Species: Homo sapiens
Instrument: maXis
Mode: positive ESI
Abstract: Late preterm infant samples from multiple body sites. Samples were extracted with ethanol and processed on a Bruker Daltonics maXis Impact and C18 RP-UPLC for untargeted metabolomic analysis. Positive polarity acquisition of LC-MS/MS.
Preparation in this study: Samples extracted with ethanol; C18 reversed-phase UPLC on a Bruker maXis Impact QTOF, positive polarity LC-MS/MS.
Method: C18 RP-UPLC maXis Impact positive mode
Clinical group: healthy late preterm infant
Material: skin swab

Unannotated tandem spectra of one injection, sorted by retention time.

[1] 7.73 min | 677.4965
#m/z	Int.
337.1131	9
338.1187	1
355.2853	1
365.1458	19
366.1485	3
367.1552	1
675.4683	1
677.4968	100

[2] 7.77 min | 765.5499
#m/z	Int.
227.1369	1
311.2557	1
337.1129	3
370.3123	1
449.2508	1
762.5081	2
762.5773	1
763.4846	1
765.5513	100

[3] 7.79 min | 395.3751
#m/z	Int.
109.1056	27
133.1020	42
145.1042	100
147.1200	43
157.1075	34
159.1202	77
161.1379	26
195.1273	22
199.1514	39
395.3730	55

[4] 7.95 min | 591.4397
#m/z	Int.
411.3715	100
412.3750	30
413.3774	3
429.3837	3
589.4416	61
591.4468	4

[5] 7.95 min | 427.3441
#m/z	Int.
145.1017	3
159.1226	4
211.1524	3
225.0813	4
243.1823	3
273.2262	3
381.3215	18
382.3234	8
425.3484	3
427.3485	100

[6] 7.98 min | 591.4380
#m/z	Int.
393.3624	3
411.3722	100
412.3759	31
413.3772	5
429.3834	4
589.4407	69
591.4437	5

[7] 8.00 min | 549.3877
#m/z	Int.
337.1116	8
338.1136	2
421.2251	1
545.4075	1
546.3316	2
546.4183	24
547.3733	11
547.4162	8
549.3879	100

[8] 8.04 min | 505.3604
#m/z	Int.
111.0420	1
337.1714	1
415.1841	1
501.3854	1
502.3926	40
503.3939	14
505.3615	100

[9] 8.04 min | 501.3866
#m/z	Int.
415.1971	1
498.2809	1
499.3738	2
501.3865	100

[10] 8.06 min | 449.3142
#m/z	Int.
89.0626	3
97.1059	2
447.3132	3
449.3112	100

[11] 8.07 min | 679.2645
#m/z	Int.
337.1111	48
338.1140	9
365.1437	100
366.1488	20
367.1462	4
676.4617	2
677.4952	47

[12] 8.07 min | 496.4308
#m/z	Int.
89.0623	52
133.0891	29
365.2007	58
385.1553	41
439.2016	48
441.2197	51
493.2884	20
493.3405	100
494.3428	29
494.5791	17

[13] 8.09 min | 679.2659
#m/z	Int.
243.1055	2
337.1116	52
338.1144	9
365.1436	100
366.1467	23
367.1537	3
514.4214	3
677.4950	53

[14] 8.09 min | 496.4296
#m/z	Int.
133.0847	21
365.2015	74
385.1507	14
393.1922	18
439.2061	29
441.2209	55
442.2211	18
493.3365	100
494.3392	54
494.5736	16

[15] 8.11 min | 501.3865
#m/z	Int.
499.3781	2
501.3864	100

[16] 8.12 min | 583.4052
#m/z	Int.
133.0887	4
177.1175	3
227.1316	3
267.1610	2
313.2806	2
337.1097	2
483.3819	3
580.3958	3
581.3651	3
583.4056	100

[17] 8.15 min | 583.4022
#m/z	Int.
133.0867	2
337.1129	2
580.3950	3
581.3670	3
581.4108	4
583.4023	100

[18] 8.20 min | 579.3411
#m/z	Int.
162.9828	7
180.9930	43
199.0044	10
219.0097	10
235.0046	37
237.0570	9
244.9893	19
263.0002	100
264.0029	9
319.0641	14

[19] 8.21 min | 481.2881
#m/z	Int.
479.3407	5
481.2868	100

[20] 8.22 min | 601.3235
#m/z	Int.
179.0712	11
259.0390	15
315.1034	38
316.1063	6
471.1859	11
499.2530	10
527.2483	15
545.2587	17
546.2633	4
601.3232	100

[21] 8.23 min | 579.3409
#m/z	Int.
180.9931	43
199.0042	9
216.9935	9
219.0090	9
235.0045	33
237.0567	7
244.9896	19
263.0002	100
264.0027	9
319.0641	14

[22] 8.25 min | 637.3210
#m/z	Int.
147.1200	9
325.2048	10
337.0293	20
337.1106	7
393.0940	32
525.1909	31
526.1946	8
581.2534	100
582.2565	36
637.3177	45

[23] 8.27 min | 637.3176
#m/z	Int.
325.2056	12
337.0312	33
337.1126	9
393.0958	41
469.1281	8
525.1909	32
526.1925	10
581.2542	100
582.2574	32
637.3171	38

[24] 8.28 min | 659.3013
#m/z	Int.
657.3873	9
657.4613	38
659.2996	100

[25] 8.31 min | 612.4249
#m/z	Int.
133.0900	2
179.0712	3
180.9937	3
283.2673	5
315.1034	4
609.3550	2
609.4219	8
609.9266	4
612.4253	100

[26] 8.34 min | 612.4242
#m/z	Int.
269.1410	2
283.2726	4
315.1036	3
317.1815	2
337.1085	2
609.3436	3
609.4158	2
609.9215	3
610.4128	2
612.4243	100

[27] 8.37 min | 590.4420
#m/z	Int.
99.0828	8
115.0782	8
117.0927	6
157.1201	5
180.9930	8
245.1075	5
337.1115	6
379.2117	6
587.4241	100
588.4279	36

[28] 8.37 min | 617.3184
#m/z	Int.
269.1415	20
315.1041	26
389.1757	16
393.9789	16
455.9957	19
475.9995	23
477.9982	30
540.0148	93
558.0251	37
617.3165	100

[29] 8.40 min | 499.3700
#m/z	Int.
497.3686	11
499.3690	100

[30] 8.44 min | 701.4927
#m/z	Int.
337.1039	2
365.1390	4
698.4869	2
699.4597	2
699.4969	3
701.4937	100

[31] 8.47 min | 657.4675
#m/z	Int.
310.2968	2
337.1083	4
339.1296	2
611.4193	3
655.4277	4
655.4816	4
657.4661	100

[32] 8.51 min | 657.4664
#m/z	Int.
337.1168	8
365.1453	8
654.4435	7
655.4644	12
657.4647	100

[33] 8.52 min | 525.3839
#m/z	Int.
522.6083	6
523.3679	18
525.3856	100

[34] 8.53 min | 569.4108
#m/z	Int.
567.3242	4
567.3819	8
567.4207	5
569.4116	100

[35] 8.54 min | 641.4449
#m/z	Int.
117.0929	3
175.1389	2
325.2033	14
326.2108	3
337.1118	14
338.1170	2
505.3384	2
638.4169	3
639.4389	4
641.4456	100

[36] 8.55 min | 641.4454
#m/z	Int.
117.0932	3
305.1629	2
325.1632	1
325.2042	12
326.2036	1
337.1120	8
338.1096	2
639.3803	2
639.4446	2
641.4448	100

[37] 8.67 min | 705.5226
#m/z	Int.
157.1237	3
337.1111	6
365.1406	100
366.1463	21
367.1447	4
702.5285	4
703.4584	9
705.5233	52

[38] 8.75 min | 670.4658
#m/z	Int.
117.0933	2
175.1364	1
325.1974	2
365.1409	4
505.3429	1
667.4268	2
667.5159	3
668.4154	2
668.5210	1
670.4653	100

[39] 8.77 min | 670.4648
#m/z	Int.
186.1298	1
337.1066	1
365.1424	3
366.1490	1
389.2649	1
505.3293	1
667.4082	3
667.5180	2
668.4102	1
670.4653	100

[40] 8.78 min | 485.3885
#m/z	Int.
483.3798	3
485.3895	100

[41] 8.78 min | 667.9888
#m/z	Int.
325.2020	54
337.1091	43
365.1390	100
366.1507	38
389.2547	47
621.4276	44
664.4799	67
665.4282	45
665.4887	55
666.4461	44

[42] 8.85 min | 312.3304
#m/z	Int.
88.0777	10
105.0348	19
149.0617	73
150.0650	5
310.3141	4
312.3308	100

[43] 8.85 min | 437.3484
#m/z	Int.
107.0863	1
109.1019	1
133.0993	1
173.1354	2
281.1942	2
419.3338	2
420.3408	1
437.3486	100

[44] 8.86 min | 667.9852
#m/z	Int.
175.1353	34
325.2029	87
365.1465	100
447.2973	39
459.3279	62
621.4320	25
664.4678	55
665.4702	80

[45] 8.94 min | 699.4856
#m/z	Int.
117.0914	2
175.1386	2
337.1058	4
459.3244	2
505.3387	2
680.6700	1
697.4639	3
697.5312	3
699.4859	100

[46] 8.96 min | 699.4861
#m/z	Int.
117.0934	2
175.1367	3
186.1272	1
337.1110	2
389.2575	1
459.3283	2
505.3458	1
696.4635	1
697.4794	2
699.4856	100

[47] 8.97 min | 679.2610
#m/z	Int.
108.0860	5
115.0766	3
117.0924	5
157.1261	3
175.1351	5
337.1095	47
338.1146	6
365.1415	100
366.1441	24
367.1478	4

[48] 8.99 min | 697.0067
#m/z	Int.
117.0922	84
157.1079	56
175.1330	75
331.2151	75
337.1129	60
389.2517	100
390.2567	53
505.3468	78
563.3797	98
621.4317	70

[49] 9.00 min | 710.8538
#m/z	Int.
108.0858	8
115.0781	3
117.0929	11
157.1234	4
337.1101	13
365.1411	100
366.1413	30
367.1485	4
707.4926	10
708.4882	9

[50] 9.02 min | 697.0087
#m/z	Int.
117.0925	56
384.3308	100
389.2576	59
401.3596	44
447.3051	49
505.3387	59
665.6036	38
693.4669	94
694.4738	40
695.4675	47

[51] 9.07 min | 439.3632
#m/z	Int.
121.1040	3
149.0996	3
177.1320	3
189.1658	3
233.1555	4
233.1937	4
287.2362	4
301.2218	3
421.3548	3
439.3643	100

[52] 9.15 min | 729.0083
#m/z	Int.
117.0906	2
186.1266	3
447.3012	2
725.5023	13
725.8407	17
726.1708	10
726.5100	4
726.8453	2
727.5017	4
729.0084	100

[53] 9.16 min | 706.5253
#m/z	Int.
99.0820	7
108.0871	20
117.0922	21
157.1259	10
175.1364	12
233.1774	16
365.1403	100
366.1447	22
703.4622	6
703.5355	8

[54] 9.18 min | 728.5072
#m/z	Int.
117.0928	1
157.1049	1
389.2508	1
505.3443	1
563.3834	2
725.5033	7
725.8416	8
726.1771	5
726.5082	2
728.5057	100

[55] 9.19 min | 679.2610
#m/z	Int.
337.1082	38
338.1102	5
365.1406	100
366.1426	19
367.1433	3
381.3878	10
645.6321	6
677.4482	3

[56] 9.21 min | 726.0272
#m/z	Int.
117.0932	86
175.1374	66
337.1069	100
389.2587	61
447.2978	75
505.3398	81
563.3849	52
621.4193	38
723.4066	60
724.4711	47

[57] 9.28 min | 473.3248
#m/z	Int.
249.0723	33
251.0481	10
305.1352	63
306.1349	10
307.1136	16
361.1969	100
362.2031	16
363.1767	15
417.2557	15
418.2693	6

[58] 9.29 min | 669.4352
#m/z	Int.
325.2047	11
365.1436	16
366.1464	8
646.4380	6
667.4079	20
669.4386	100

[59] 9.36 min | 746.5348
#m/z	Int.
117.0934	75
175.1361	42
233.1776	35
313.2015	36
389.2571	100
447.2974	92
505.3405	70
563.3860	62
621.4204	64
679.4658	64

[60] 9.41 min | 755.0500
#m/z	Int.
117.0922	48
215.1487	49
233.1776	45
389.2559	100
447.2952	55
505.3468	86
563.3796	62
564.3911	42
621.4294	72
737.5082	60

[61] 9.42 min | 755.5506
#m/z	Int.
117.0923	46
157.1023	59
175.1357	100
186.1263	59
389.2559	45
447.2981	95
505.3391	86
563.3809	60
621.4262	75
679.4637	54

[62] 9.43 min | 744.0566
#m/z	Int.
115.0765	49
117.0923	73
175.1348	47
389.2561	71
447.2994	100
505.3416	75
563.3801	60
621.4279	55
679.4696	56
737.5089	36

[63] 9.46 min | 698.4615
#m/z	Int.
337.1108	5
338.1082	4
384.3298	4
675.4562	6
675.9635	5
680.6614	4
681.6702	4
698.4560	100

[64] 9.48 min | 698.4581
#m/z	Int.
282.2767	6
384.3271	5
676.9716	5
680.6599	8
681.6671	6
698.4577	100

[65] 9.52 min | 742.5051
#m/z	Int.
115.0765	9
175.1328	7
387.2449	5
389.2554	6
447.2972	7
505.3347	5
561.3668	5
621.4242	5
737.5166	5
742.5020	100

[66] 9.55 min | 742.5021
#m/z	Int.
115.0774	6
311.1629	3
337.1088	6
387.2449	4
447.3008	3
503.3300	4
505.3456	5
563.3920	4
719.9886	4
742.5011	100

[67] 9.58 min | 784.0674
#m/z	Int.
117.0925	94
175.1358	100
186.1220	49
233.1846	48
389.2547	66
447.2962	77
505.3383	69
563.3867	56
621.4218	68
679.4724	33

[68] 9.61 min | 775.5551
#m/z	Int.
115.0760	58
117.0924	71
175.1343	56
389.2559	91
447.2988	98
505.3389	100
563.3827	96
621.4230	78
679.4666	63
737.5114	60

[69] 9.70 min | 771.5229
#m/z	Int.
115.0770	14
117.0927	20
175.1348	12
389.2576	11
503.3264	9
505.3357	13
563.3860	14
621.4232	12
679.4652	9
771.5214	100

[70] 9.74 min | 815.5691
#m/z	Int.
157.1042	2
175.1344	1
186.1274	2
337.1092	2
447.3024	1
505.3340	3
506.3432	1
563.3800	3
621.4190	1
815.5668	100

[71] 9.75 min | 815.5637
#m/z	Int.
175.1345	1
233.1746	2
337.1072	1
389.2580	2
447.2983	2
505.3391	1
563.3832	2
621.3973	1
679.4682	1
815.5681	100

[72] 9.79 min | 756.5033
#m/z	Int.
591.3673	5
733.9901	8
756.5009	100

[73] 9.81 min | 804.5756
#m/z	Int.
115.0770	42
117.0925	100
175.1345	77
389.2532	71
447.2957	99
505.3383	100
563.3803	83
621.4234	67
679.4650	75
737.5104	50

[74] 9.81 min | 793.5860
#m/z	Int.
87.0451	20
99.0826	29
108.0870	79
115.0749	39
117.0920	100
137.1101	46
157.1232	37
175.1342	82
233.1763	42
291.2196	19

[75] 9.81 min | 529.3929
#m/z	Int.
87.0451	100
99.0825	45
117.0917	64
190.9012	55

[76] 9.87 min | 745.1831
#m/z	Int.
87.0454	5
115.0779	6
438.2910	6
447.2980	5
554.3729	6
738.5108	5
745.1859	100

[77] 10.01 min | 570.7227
#m/z	Int.
155.0771	3
203.0944	5
204.0892	3
209.0300	2
232.1191	5
307.1129	3
337.1013	4
365.1452	2
423.1922	3
570.7221	100

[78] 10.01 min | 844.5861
#m/z	Int.
175.1360	2
233.1790	1
337.1050	2
447.2975	2
505.3442	3
563.3781	1
621.4191	2
679.4621	1
737.5039	2
844.5885	100

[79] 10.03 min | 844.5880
#m/z	Int.
175.1343	2
186.1251	1
447.2972	1
563.3529	2
563.3861	2
621.4237	2
679.4688	2
680.4669	1
737.4995	2
844.5869	100

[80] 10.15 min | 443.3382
#m/z	Int.
441.3266	9
443.3363	100

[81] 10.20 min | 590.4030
#m/z	Int.
117.0934	1
174.0730	3
204.0930	2
232.1134	4
233.1075	1
389.2575	1
447.2920	1
541.2723	2
563.3901	2
590.4033	100

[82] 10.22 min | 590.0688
#m/z	Int.
174.0743	2
175.0741	2
203.0916	2
261.1380	3
365.1468	2
380.2450	2
389.2556	2
447.2999	2
563.3816	2
590.0683	100

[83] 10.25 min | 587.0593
#m/z	Int.
155.0768	39
174.0701	41
175.0700	28
203.0944	53
204.0914	28
232.1136	33
389.2533	28
439.2914	22
447.3025	22
558.0233	100

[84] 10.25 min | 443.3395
#m/z	Int.
399.2327	6
441.3260	11
443.3364	100

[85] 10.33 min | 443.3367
#m/z	Int.
133.9756	5
441.3195	8
443.3362	100

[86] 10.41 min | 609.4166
#m/z	Int.
155.0794	2
174.0732	3
203.0934	2
232.1153	2
233.1116	1
389.2544	2
438.2898	1
447.2953	2
563.3793	2
609.4160	100

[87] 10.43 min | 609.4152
#m/z	Int.
117.0923	2
155.0817	2
174.0734	2
175.0694	2
203.0959	2
232.1101	2
365.1418	2
380.2567	2
447.2979	2
609.4160	100

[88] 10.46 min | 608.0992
#m/z	Int.
142.0730	46
155.0806	47
174.0736	73
203.0944	100
232.1157	71
389.2508	47
438.2872	57
447.2914	80
505.3347	50
563.3738	69

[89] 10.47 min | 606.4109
#m/z	Int.
155.0784	34
174.0722	48
203.0942	100
232.1136	49
389.2506	45
409.7736	33
438.2922	31
447.2941	45
467.8146	33
539.2711	43

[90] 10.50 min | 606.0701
#m/z	Int.
174.0731	51
203.0953	49
232.1164	65
380.2465	55
389.2555	42
438.2869	38
438.7925	36
447.2908	100
467.8103	33
505.3345	43

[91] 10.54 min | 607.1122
#m/z	Int.
99.0808	44
117.0913	47
157.1210	41
175.1332	100
409.7756	45
438.2859	41
604.4205	44

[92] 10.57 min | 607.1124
#m/z	Int.
87.0454	50
99.0787	45
115.0767	32
117.0912	100
174.0726	29
175.1329	43
605.4288	36

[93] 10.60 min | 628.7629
#m/z	Int.
117.0912	2
174.0732	3
233.1109	3
389.2555	2
447.2954	3
467.3009	2
505.3383	2
563.3854	2
621.4305	2
628.7618	100

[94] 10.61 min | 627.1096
#m/z	Int.
232.1186	4
380.2492	6
389.2455	4
409.2775	5
447.2965	7
542.0104	8
623.0347	12
624.0372	100
624.3872	5
625.0345	14

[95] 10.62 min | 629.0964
#m/z	Int.
174.0701	2
380.2459	3
389.2523	2
409.2722	3
438.2958	2
447.2977	3
505.3366	2
563.3766	2
621.4127	2
629.0970	100

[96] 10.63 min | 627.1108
#m/z	Int.
174.0730	6
447.2979	6
467.3142	5
505.3400	5
542.0099	10
560.0195	5
621.4170	5
623.0420	10
624.0377	100
625.0372	15

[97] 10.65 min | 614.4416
#m/z	Int.
108.0870	100
115.0771	39
117.0918	68
137.1078	33
157.1227	48
175.1337	73
389.2523	38
447.2946	54
505.3402	46
563.3807	48

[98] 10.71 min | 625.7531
#m/z	Int.
393.9721	5
413.9811	4
475.9964	5
477.9921	8
540.0079	15
541.0121	8
558.0178	6
622.0320	93
623.0353	100
624.0370	17

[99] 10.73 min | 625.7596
#m/z	Int.
393.9728	4
475.9987	4
477.9922	7
540.0088	14
541.0107	9
558.0185	5
559.0219	4
622.0323	91
623.0347	100
624.0381	19

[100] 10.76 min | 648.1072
#m/z	Int.
115.0762	5
337.1072	100
338.1117	9
387.2423	5
409.2752	4
447.2990	4
648.1104	85

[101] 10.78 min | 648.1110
#m/z	Int.
115.9654	3
117.0919	4
337.1066	65
338.1082	9
438.2928	6
447.2968	5
467.3028	3
505.3433	5
563.3777	5
648.1069	100

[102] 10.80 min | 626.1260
#m/z	Int.
478.9959	3
540.0138	3
541.0111	8
559.0266	3
622.0308	9
623.0356	100
623.3810	2
624.0368	19

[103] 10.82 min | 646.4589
#m/z	Int.
174.0726	34
175.1354	24
186.1252	40
337.1090	100
389.2522	30
409.2769	39
438.2908	33
447.2914	42
505.3419	34
621.4265	38

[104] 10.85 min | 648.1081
#m/z	Int.
337.1070	15
389.2494	3
438.2885	3
447.2955	4
467.3113	4
496.3329	2
505.3307	2
563.3823	2
621.4216	2
648.1081	100

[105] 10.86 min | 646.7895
#m/z	Int.
232.1147	44
337.1057	100
389.2520	39
409.2660	49
438.2885	40
447.2921	64
467.3144	36
505.3379	43
525.8611	39
621.4233	36

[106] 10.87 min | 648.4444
#m/z	Int.
337.1057	13
351.2256	2
389.2525	2
438.2869	2
447.2946	3
467.3096	3
496.3357	3
505.3369	2
621.4158	3
648.4441	100

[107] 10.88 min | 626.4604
#m/z	Int.
117.0921	3
175.1339	2
477.9923	3
541.0128	10
542.0114	2
559.0250	3
622.0309	3
623.0341	100
623.3822	3
624.0366	27

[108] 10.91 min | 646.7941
#m/z	Int.
117.0915	33
174.0739	29
337.1081	100
351.2260	33
380.2478	34
447.2957	69
467.3145	38
505.3382	48
563.3799	28
621.4208	42

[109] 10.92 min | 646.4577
#m/z	Int.
174.0727	57
232.1134	49
337.1047	73
389.2543	68
438.2917	100
447.2984	67
496.3295	65
505.3357	70
563.3831	67
621.4257	100

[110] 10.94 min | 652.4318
#m/z	Int.
337.1075	98
338.1121	23
563.3799	5
648.4367	10
648.7131	5
648.7773	100
649.1144	97
649.4465	62
649.7881	18
650.1192	8

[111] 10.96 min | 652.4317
#m/z	Int.
174.0721	8
337.1066	100
338.1126	17
389.2516	5
621.4241	10
648.4443	7
648.7787	81
649.1136	77
649.4493	40
649.7802	9

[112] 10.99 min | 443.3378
#m/z	Int.
399.2398	4
441.3204	8
443.3369	100

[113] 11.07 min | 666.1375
#m/z	Int.
115.0761	88
174.0699	58
380.2454	69
389.2546	56
409.2647	54
447.2927	65
467.3091	51
505.3362	72
621.4200	73
663.4652	100

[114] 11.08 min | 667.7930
#m/z	Int.
186.1282	3
380.2431	3
389.2508	3
409.2684	6
438.2892	6
447.2935	3
467.3116	4
505.3349	4
563.3798	3
667.7913	100

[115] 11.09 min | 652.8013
#m/z	Int.
108.0864	9
115.0750	7
117.0910	10
175.1351	11
233.1721	9
337.1063	100
338.1089	17
447.2957	12
621.4238	8
649.4426	11

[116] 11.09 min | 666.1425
#m/z	Int.
389.2601	55
409.2744	76
438.2921	62
447.2978	97
467.3105	68
496.3288	49
505.3344	47
563.3779	62
621.4200	100
663.4713	55

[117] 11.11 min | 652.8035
#m/z	Int.
99.0811	7
108.0850	11
117.0917	17
157.1234	10
175.1329	14
331.2135	7
337.1057	100
338.1095	13
447.2980	11
649.4428	7

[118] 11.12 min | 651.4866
#m/z	Int.
108.0872	33
117.0927	15
137.1078	13
337.1067	100
338.1154	22
563.3874	12
648.1046	23
648.4447	55
648.7788	31
649.1152	18
